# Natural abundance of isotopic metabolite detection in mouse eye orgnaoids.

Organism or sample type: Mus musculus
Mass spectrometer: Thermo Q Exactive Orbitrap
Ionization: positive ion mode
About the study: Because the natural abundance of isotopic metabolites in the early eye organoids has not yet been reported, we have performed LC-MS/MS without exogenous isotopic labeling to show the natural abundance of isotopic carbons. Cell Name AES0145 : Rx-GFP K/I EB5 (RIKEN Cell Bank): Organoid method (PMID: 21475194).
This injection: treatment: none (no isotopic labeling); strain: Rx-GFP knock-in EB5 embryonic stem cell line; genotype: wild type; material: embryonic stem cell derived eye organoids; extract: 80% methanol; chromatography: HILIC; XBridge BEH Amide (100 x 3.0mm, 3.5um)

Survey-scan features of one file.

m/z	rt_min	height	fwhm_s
104.9923	9.24	7.2e5	16
125.0709	9.24	3.2e5	155
282.1190	9.24	3.0e5	13
147.0842	9.24	2.0e5	87
206.0271	9.24	2.0e5	23
150.0854	9.24	1.9e5	81
247.1286	9.24	1.7e5	8
146.0187	9.24	1.5e5	20
77.0724	9.24	1.5e5	15
283.1218	9.24	1.4e5	24
177.0868	9.24	1.3e5	6
402.1254	9.24	1.2e5	8
308.0903	9.24	1.1e5	42
98.0600	9.24	1.1e5	58
173.1103	9.24	1.1e5	75
123.0402	9.24	9.9e4	19
247.0036	9.24	9.3e4	6
261.1441	9.24	9.2e4	8
123.0598	9.24	8.8e4	15
200.0227	9.24	8.6e4	15
162.0759	9.24	8.5e4	21
130.0972	9.24	8.3e4	8
124.0392	9.24	8.2e4	10
241.0492	9.24	7.7e4	10
129.1296	9.24	6.8e4	19
107.0806	9.24	6.7e4	18
217.1181	9.24	6.4e4	10
176.0082	9.26	3.9e5	44
118.0954	9.26	3.5e5	47
159.1231	9.26	2.5e5	13
188.1755	9.26	2.4e5	16
100.0756	9.26	1.8e5	104
157.1154	9.26	1.6e5	110
110.0600	9.26	1.5e5	191
227.1386	9.26	9.8e4	29
202.1640	9.26	8.7e4	8
253.2383	9.26	8.7e4	13
90.0578	9.26	8.6e4	11
170.1278	9.26	7.0e4	11
78.9556	9.29	3.0e5	16
262.9776	9.29	2.6e5	28
144.9272	9.29	2.3e5	11
99.0552	9.29	1.4e5	113
125.1072	9.29	1.1e5	39
67.0417	9.29	1.0e5	60
201.1233	9.29	8.9e4	39
163.0977	9.32	9.5e4	7
173.1468	9.32	8.9e4	41
109.0760	9.32	7.6e4	45
265.0967	9.35	2.6e5	23
111.0917	9.35	1.9e5	52
268.1107	9.35	1.7e5	23
169.0968	9.35	1.7e5	145
147.0939	9.35	1.3e5	70
145.0510	9.35	9.6e4	15
120.1114	9.35	9.5e4	41
114.0630	9.35	8.6e4	19
202.1174	9.35	7.7e4	15
202.9690	9.37	3.6e5	20
265.0997	9.37	2.7e5	20
206.9664	9.37	1.2e5	10
265.1303	9.37	1.2e5	10
154.1054	9.37	8.6e4	42
66.2767	9.37	7.6e4	11
164.0915	9.40	2.3e5	120
160.9011	9.43	8.1e5	24
222.9402	9.43	6.3e5	11
116.1083	9.43	2.8e5	97
132.1307	9.43	2.8e5	39
131.0913	9.43	2.7e5	13
181.9646	9.43	2.6e5	21
267.1176	9.43	2.0e5	21
114.0703	9.43	1.1e5	20
133.1148	9.43	9.0e4	37
278.2156	9.45	7.8e5	181
128.1173	9.45	6.4e5	175
300.9458	9.45	5.7e5	16
167.9539	9.45	4.2e5	36
257.9926	9.45	3.7e5	11
136.9342	9.45	3.2e5	11
262.2209	9.45	3.0e5	167
346.9300	9.45	2.8e5	21
274.9094	9.45	2.5e5	21
171.1585	9.45	2.4e5	128
143.1184	9.45	2.3e5	128
233.1064	9.45	2.1e5	36
260.8961	9.45	2.1e5	11
122.9642	9.45	2.0e5	26
320.0748	9.45	2.0e5	10
272.9768	9.45	1.8e5	11
289.9588	9.45	1.8e5	18
360.9540	9.45	1.7e5	18
147.1480	9.45	1.7e5	104
77.0723	9.45	1.7e5	18
177.1325	9.45	1.6e5	147
141.1205	9.45	1.4e5	79
199.1897	9.45	1.3e5	94
162.8993	9.45	1.3e5	24
496.8989	9.45	1.3e5	10
200.1931	9.45	1.2e5	84
365.9152	9.45	1.2e5	24
153.9867	9.45	1.2e5	18
156.1394	9.45	1.2e5	15
112.0864	9.45	1.0e5	68
204.9064	9.45	1.0e5	16
175.1167	9.45	8.6e4	15
123.0599	9.45	7.4e4	23
178.8732	9.48	7.6e5	26
318.9175	9.48	7.0e5	23
512.8733	9.48	3.6e5	19
295.9152	9.48	2.7e5	21
398.9222	9.48	2.4e5	13
305.9901	9.48	2.3e5	31
199.9370	9.48	2.1e5	21
279.9527	9.48	1.9e5	31
610.8488	9.48	1.7e5	16
265.1236	9.48	1.6e5	31
199.1451	9.48	1.5e5	112
356.8547	9.48	1.4e5	15
310.8466	9.48	1.3e5	24
334.8729	9.48	1.2e5	19
294.9288	9.48	1.2e5	28
164.9350	9.48	1.1e5	31
96.9217	9.51	5.6e5	6
192.0395	9.51	3.6e5	11
178.0239	9.51	2.4e5	23
256.9820	9.51	2.2e5	21
193.9803	9.51	1.8e5	24
189.1234	9.51	1.7e5	32
514.8713	9.51	1.4e5	16
241.9977	9.51	1.3e5	29
116.8908	9.51	1.2e5	31
161.9926	9.51	7.9e4	10
266.9255	9.54	2.5e5	28
416.8940	9.54	2.4e5	21
235.8943	9.54	2.3e5	19
364.9015	9.54	1.9e5	26
335.8948	9.54	1.9e5	28
116.0890	9.54	1.6e5	63
374.8263	9.54	1.2e5	15
393.8915	9.54	1.1e5	15
192.9064	9.54	1.0e5	10
444.9068	9.54	7.4e4	10
213.1604	9.54	7.4e4	15
372.8283	9.56	3.0e5	21
336.8892	9.56	3.0e5	26
308.8489	9.56	2.9e5	19
206.9817	9.56	2.4e5	36
171.9587	9.56	2.3e5	34
195.9958	9.56	2.1e5	29
378.9255	9.56	1.8e5	31
234.9047	9.56	1.5e5	23
80.9930	9.56	1.2e5	32
198.0944	9.56	1.1e5	47
415.8998	9.56	9.3e4	13
274.8521	9.56	9.1e4	13
136.9346	9.59	4.4e5	24
96.9277	9.59	3.3e5	36
628.8225	9.59	1.1e5	15
528.8474	9.62	7.7e5	19
361.9200	9.62	7.4e5	19
290.8831	9.62	6.3e5	21
283.9153	9.62	6.3e5	23
187.9371	9.62	3.7e5	26
140.9361	9.62	3.5e5	36
626.8231	9.62	3.0e5	19
345.9459	9.62	2.3e5	19
166.9698	9.62	2.2e5	28
247.9695	9.62	2.0e5	21
292.8820	9.62	1.9e5	18
474.9050	9.62	1.8e5	26
142.1241	9.62	1.8e5	91
460.8808	9.62	1.8e5	21
216.0865	9.62	1.6e5	13
228.1796	9.62	1.4e5	100
434.8663	9.62	1.1e5	11
443.9225	9.62	1.0e5	11
318.8779	9.62	9.7e4	11
383.8894	9.62	9.2e4	10
184.1708	9.62	9.2e4	26
263.1971	9.62	8.1e4	15
248.2053	9.62	8.0e4	39
362.9041	9.64	8.1e5	24
136.9454	9.64	3.8e5	28
291.9747	9.64	1.8e5	31
234.9291	9.64	1.7e5	28
230.8855	9.64	1.5e5	8
557.8733	9.64	1.4e5	11
118.0903	9.64	1.3e5	19
724.7988	9.64	1.1e5	11
332.9141	9.64	9.7e4	16
220.9012	9.64	8.4e4	19
376.9280	9.67	5.7e5	29
280.9491	9.67	3.8e5	34
238.9131	9.67	3.5e5	28
459.8967	9.67	2.4e5	15
131.0913	9.67	2.3e5	11
265.9415	9.67	2.1e5	21
285.9132	9.67	1.6e5	19
216.9275	9.67	1.6e5	8
